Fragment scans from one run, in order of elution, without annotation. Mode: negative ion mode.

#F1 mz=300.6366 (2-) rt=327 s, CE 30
#mz Relative
587.958 1
504.314 1
497.764 1
433.729 1
304.212 1
300.637 100
285.614 3
197.514 4
175.594 1
166.332 1
149.882 1
133.203 1
125.828 1
124.006 1
119.579 1
96.958 4
79.956 1
75.158 1

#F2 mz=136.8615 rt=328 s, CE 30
#mz Relative
136.861 100
118.863 2

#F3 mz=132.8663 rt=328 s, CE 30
#mz Relative
132.866 100

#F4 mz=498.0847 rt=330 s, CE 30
#mz Relative
498.463 1
498.425 1
498.288 100
498.154 1

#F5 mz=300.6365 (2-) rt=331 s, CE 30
#mz Relative
521.766 3
501.700 3
382.020 3
300.637 100
277.467 4
212.387 3
197.354 19
87.846 3
62.992 3
53.889 3

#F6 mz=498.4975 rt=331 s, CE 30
#mz Relative
124.568 30
55.368 37
55.365 100

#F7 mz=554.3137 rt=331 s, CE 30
#mz Relative
554.314 100
331.664 1
275.807 1
269.246 2
214.021 1
78.965 1
57.992 1

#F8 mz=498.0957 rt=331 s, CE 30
#mz Relative
498.456 1
498.423 1
498.288 100
498.110 1

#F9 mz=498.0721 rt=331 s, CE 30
#mz Relative
55.368 38
55.364 100

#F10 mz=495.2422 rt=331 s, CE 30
#mz Relative
426.080 87
304.217 100
293.283 81
239.843 73
101.002 71
62.908 66

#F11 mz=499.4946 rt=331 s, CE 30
#mz Relative
124.831 100

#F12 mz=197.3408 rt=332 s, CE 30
#mz Relative
120.724 75
116.949 71
116.233 82
110.466 79
103.940 100

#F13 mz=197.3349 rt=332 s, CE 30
#mz Relative
192.399 100
130.189 78
115.853 97
81.536 75

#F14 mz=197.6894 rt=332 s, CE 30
#mz Relative
77.492 95
71.186 97
54.977 100
50.284 95

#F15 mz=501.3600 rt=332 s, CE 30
#mz Relative
55.698 100

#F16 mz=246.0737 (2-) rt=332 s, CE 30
#mz Relative
419.984 3
395.188 16
304.225 3
251.522 3
246.074 100
200.541 4
141.958 3
96.958 67
92.518 3
81.849 3
61.120 2
52.978 3

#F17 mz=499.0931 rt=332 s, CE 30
#mz Relative
124.831 100

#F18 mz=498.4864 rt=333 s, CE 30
#mz Relative
124.568 34
55.368 33
55.365 100

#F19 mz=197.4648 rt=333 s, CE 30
#mz Relative
185.976 90
184.857 86
121.504 78
109.658 91
90.644 100
75.524 86
62.770 93
59.777 89
52.241 77

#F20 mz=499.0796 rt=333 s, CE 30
#mz Relative
124.830 100

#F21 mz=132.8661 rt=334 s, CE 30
#mz Relative
132.866 100
114.631 1
51.652 1

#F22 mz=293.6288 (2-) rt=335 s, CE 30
#mz Relative
490.299 1
293.629 100
96.959 3
73.405 1

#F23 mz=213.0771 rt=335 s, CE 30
#mz Relative
213.077 100
177.903 1
157.014 1
149.115 10
147.099 5
142.003 1
136.043 1
92.049 1
76.976 1
64.969 11
63.961 5

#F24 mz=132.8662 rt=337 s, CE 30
#mz Relative
132.866 100
112.938 1
89.468 1
86.565 1
63.971 1

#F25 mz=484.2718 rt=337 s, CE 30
#mz Relative
484.272 100
216.760 1
121.066 1
53.807 3

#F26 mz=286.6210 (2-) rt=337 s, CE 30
#mz Relative
477.287 1
476.284 6
286.621 100
222.790 1
198.988 2
188.712 1
96.958 13
92.847 1
79.956 1
71.654 1

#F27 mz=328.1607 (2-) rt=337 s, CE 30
#mz Relative
581.320 6
561.597 6
481.300 23
328.162 100
304.193 7
229.663 4
228.567 5
200.251 4
197.043 33
177.138 4
165.915 4
129.679 6
121.197 4
113.023 5
109.113 5
96.959 41
85.028 19
78.320 5
75.007 38
73.565 5
73.277 5
56.419 5

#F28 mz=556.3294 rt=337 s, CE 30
#mz Relative
556.329 100
139.091 1
139.078 1

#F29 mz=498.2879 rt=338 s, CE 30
#mz Relative
498.503 1
498.464 1
498.288 100
498.116 1

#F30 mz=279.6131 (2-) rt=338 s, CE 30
#mz Relative
463.266 3
462.267 22
279.613 100
197.268 4
96.958 41
69.901 1

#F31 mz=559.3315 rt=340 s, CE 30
#mz Relative
559.332 100
139.830 1
109.104 1

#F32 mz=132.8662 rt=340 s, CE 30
#mz Relative
132.866 100
96.078 1
85.109 1
50.929 1

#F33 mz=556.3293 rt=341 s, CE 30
#mz Relative
556.329 100
197.041 2
139.091 1
139.078 1

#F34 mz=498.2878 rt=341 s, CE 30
#mz Relative
498.459 1
498.288 100
498.111 1
498.067 1

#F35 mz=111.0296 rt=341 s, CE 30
#mz Relative
111.030 86
84.019 100
81.439 18
81.298 18
61.817 20

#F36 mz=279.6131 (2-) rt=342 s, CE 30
#mz Relative
463.269 2
462.266 17
304.203 1
279.613 100
197.282 1
197.260 2
96.958 33
69.902 1

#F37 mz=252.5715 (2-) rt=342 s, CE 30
#mz Relative
425.185 10
263.114 3
262.111 72
252.572 67
243.031 2
199.837 3
98.534 2
79.956 100

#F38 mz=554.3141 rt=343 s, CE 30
#mz Relative
554.314 100
255.122 1
61.590 3

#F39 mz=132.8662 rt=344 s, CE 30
#mz Relative
132.866 100
82.515 1
76.140 1
75.644 1
71.883 1
63.877 1

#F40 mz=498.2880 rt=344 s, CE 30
#mz Relative
498.288 100
124.568 1
55.368 1
55.365 3

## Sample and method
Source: Homo sapiens
Instrument: Thermo Q Exactive Plus Orbitrap
Study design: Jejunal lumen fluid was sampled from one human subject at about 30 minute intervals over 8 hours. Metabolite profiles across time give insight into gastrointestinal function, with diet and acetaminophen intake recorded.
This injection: time: time point 16; material: jejunum lumen supernatant; method: HILIC, negative mode; factor: Time point 16
Title: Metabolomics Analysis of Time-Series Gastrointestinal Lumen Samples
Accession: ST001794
